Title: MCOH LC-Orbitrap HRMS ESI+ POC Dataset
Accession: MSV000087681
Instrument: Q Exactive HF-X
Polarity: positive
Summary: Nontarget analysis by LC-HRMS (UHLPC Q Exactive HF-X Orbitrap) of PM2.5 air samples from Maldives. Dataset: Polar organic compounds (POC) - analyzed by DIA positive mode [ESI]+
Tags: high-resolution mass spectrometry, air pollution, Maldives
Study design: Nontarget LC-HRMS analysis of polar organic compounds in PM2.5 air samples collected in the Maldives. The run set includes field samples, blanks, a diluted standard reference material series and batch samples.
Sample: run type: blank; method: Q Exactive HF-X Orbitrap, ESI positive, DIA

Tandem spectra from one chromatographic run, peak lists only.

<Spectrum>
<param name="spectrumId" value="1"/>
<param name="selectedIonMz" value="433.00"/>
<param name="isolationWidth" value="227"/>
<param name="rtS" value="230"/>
<MZ>55.055 57.070 59.061 67.054 82.073 83.057 83.093 91.059 98.988 100.116 111.044 128.071 182.154 210.149 211.153 215.097 227.176 228.160 229.164 245.186 281.108 337.212 338.216 355.223 356.226 373.234 395.215 396.219</MZ>
<abundance>627 72 388 41 45 89 71 52 127 156 88 47 44 999 120 82 95 460 61 64 40 370 70 220 48 60 428 82</abundance>
</Spectrum>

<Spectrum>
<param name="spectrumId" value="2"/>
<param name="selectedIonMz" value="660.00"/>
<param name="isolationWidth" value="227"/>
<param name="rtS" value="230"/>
<MZ>59.061 73.047 80.955 85.035 88.984 91.063 96.925 97.032 100.116 112.051 112.896 114.893 126.055 128.954 136.062 138.055 147.003 152.057 167.056 182.154 204.087 237.079 299.062 355.070 371.102 599.401 600.405 621.383</MZ>
<abundance>291 284 583 182 529 504 295 241 498 310 999 307 228 305 781 287 179 547 197 423 376 291 242 178 240 716 250 188</abundance>
</Spectrum>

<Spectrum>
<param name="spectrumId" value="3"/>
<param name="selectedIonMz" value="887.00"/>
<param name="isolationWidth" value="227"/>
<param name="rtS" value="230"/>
<MZ>73.047 80.955 81.041 85.035 88.984 91.063 96.925 97.032 98.922 112.051 112.896 114.893 126.055 127.039 136.062 138.055 139.915 145.050 152.057 163.060 167.056 180.087 239.095 299.062 325.113 342.141 832.237 834.240</MZ>
<abundance>114 291 95 358 205 263 263 212 104 291 999 359 110 173 537 86 185 397 367 269 136 86 136 151 198 93 102 94</abundance>
</Spectrum>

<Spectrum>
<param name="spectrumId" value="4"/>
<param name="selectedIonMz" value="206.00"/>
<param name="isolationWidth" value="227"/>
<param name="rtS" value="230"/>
<MZ>53.039 55.018 55.055 56.965 58.065 59.061 65.039 67.054 69.034 70.065 71.049 79.059 81.041 82.073 83.057 85.035 91.060 95.028 95.054 96.049 98.979 99.048 100.079 100.116 111.044 116.986 127.039 136.062</MZ>
<abundance>339 235 836 314 271 350 252 222 416 291 448 231 287 571 216 258 245 215 312 198 597 272 207 999 232 384 190 200</abundance>
</Spectrum>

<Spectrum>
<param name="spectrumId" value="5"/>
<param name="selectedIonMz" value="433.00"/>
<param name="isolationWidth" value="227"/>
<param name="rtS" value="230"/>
<MZ>55.055 57.070 59.061 67.054 82.073 83.057 83.093 91.059 98.988 100.079 100.116 111.044 128.071 182.154 210.149 211.153 215.097 227.176 228.160 229.164 245.186 337.212 338.216 355.223 356.226 373.234 395.216 396.219</MZ>
<abundance>645 69 413 37 45 100 71 45 109 44 168 72 47 41 999 138 70 82 494 58 65 373 84 212 48 54 414 93</abundance>
</Spectrum>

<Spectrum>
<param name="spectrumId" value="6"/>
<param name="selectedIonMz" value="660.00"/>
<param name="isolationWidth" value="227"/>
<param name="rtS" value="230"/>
<MZ>59.061 62.982 73.047 80.955 84.051 88.984 91.063 96.925 97.032 100.116 111.044 112.051 112.896 114.893 126.055 128.953 136.062 138.055 152.057 167.056 182.154 204.087 225.043 237.080 299.062 371.102 599.402 600.406</MZ>
<abundance>400 217 324 550 201 473 654 391 229 618 184 291 951 388 270 282 999 298 519 234 553 429 186 364 250 228 768 211</abundance>
</Spectrum>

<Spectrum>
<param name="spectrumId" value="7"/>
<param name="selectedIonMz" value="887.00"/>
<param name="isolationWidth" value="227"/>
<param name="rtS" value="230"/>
<MZ>73.047 80.955 85.035 88.984 91.063 96.925 97.032 98.922 112.051 112.896 114.893 126.055 127.039 136.062 139.915 145.050 149.045 152.057 156.066 163.060 167.056 204.832 225.043 237.080 239.095 299.062 325.113 833.240</MZ>
<abundance>117 284 455 261 252 350 144 114 307 999 424 166 160 519 200 433 97 441 100 188 181 120 99 138 128 147 126 107</abundance>
</Spectrum>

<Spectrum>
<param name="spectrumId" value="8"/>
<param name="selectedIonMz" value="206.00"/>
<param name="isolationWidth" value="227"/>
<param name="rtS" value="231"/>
<MZ>53.039 55.018 55.055 56.965 58.065 59.061 65.039 67.054 69.034 70.065 71.049 79.059 81.041 82.073 83.057 83.093 85.035 91.059 95.028 95.054 96.049 97.032 98.979 99.048 100.079 100.116 111.044 116.986</MZ>
<abundance>281 208 770 212 248 295 211 193 347 242 378 202 285 500 172 175 195 223 190 253 183 168 535 260 166 999 245 300</abundance>
</Spectrum>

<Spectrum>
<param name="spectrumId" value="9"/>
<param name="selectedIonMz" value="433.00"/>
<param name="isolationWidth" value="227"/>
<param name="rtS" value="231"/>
<MZ>55.055 57.070 59.061 82.073 83.057 83.093 91.059 98.988 100.079 100.116 111.044 128.071 182.154 210.149 211.153 215.097 227.176 228.160 229.164 245.186 337.212 338.216 355.223 356.227 373.234 395.216 396.219 411.190</MZ>
<abundance>594 61 360 34 91 62 34 89 43 156 71 45 36 999 136 66 88 445 56 65 364 78 228 54 51 418 94 34</abundance>
</Spectrum>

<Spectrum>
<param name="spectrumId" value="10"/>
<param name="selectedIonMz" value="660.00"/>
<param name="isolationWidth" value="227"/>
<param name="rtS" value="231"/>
<MZ>59.061 62.982 73.047 80.955 83.093 84.051 85.035 88.984 91.063 96.925 97.032 100.116 112.051 112.896 114.893 128.954 136.062 138.055 139.915 147.003 152.057 167.056 182.154 204.087 225.043 237.080 599.402 600.405</MZ>
<abundance>397 202 319 543 195 250 234 420 586 450 261 506 390 962 419 220 999 329 203 271 600 263 485 467 225 334 798 250</abundance>
</Spectrum>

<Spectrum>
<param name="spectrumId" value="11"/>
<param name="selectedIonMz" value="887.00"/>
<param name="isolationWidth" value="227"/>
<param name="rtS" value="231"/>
<MZ>73.047 80.955 85.035 88.984 91.063 96.925 97.032 98.923 112.051 112.896 114.893 126.055 127.039 136.062 138.055 139.915 145.050 152.057 156.066 163.060 167.056 237.080 239.095 285.011 299.063 325.114 487.165 833.246</MZ>
<abundance>122 316 319 202 229 441 140 115 272 999 458 173 188 484 104 168 355 425 93 253 169 155 117 92 189 182 86 90</abundance>
</Spectrum>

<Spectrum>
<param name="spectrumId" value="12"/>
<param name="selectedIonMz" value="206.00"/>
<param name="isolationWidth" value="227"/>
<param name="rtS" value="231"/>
<MZ>53.039 55.018 55.055 56.050 56.965 58.065 59.061 65.039 67.054 69.034 70.065 71.049 79.059 81.041 82.073 83.057 85.035 91.060 95.028 95.054 97.032 98.979 99.048 100.079 100.116 111.044 116.986 136.062</MZ>
<abundance>309 232 742 179 252 264 298 196 203 380 287 370 209 275 535 217 265 245 195 300 179 500 273 167 999 215 375 171</abundance>
</Spectrum>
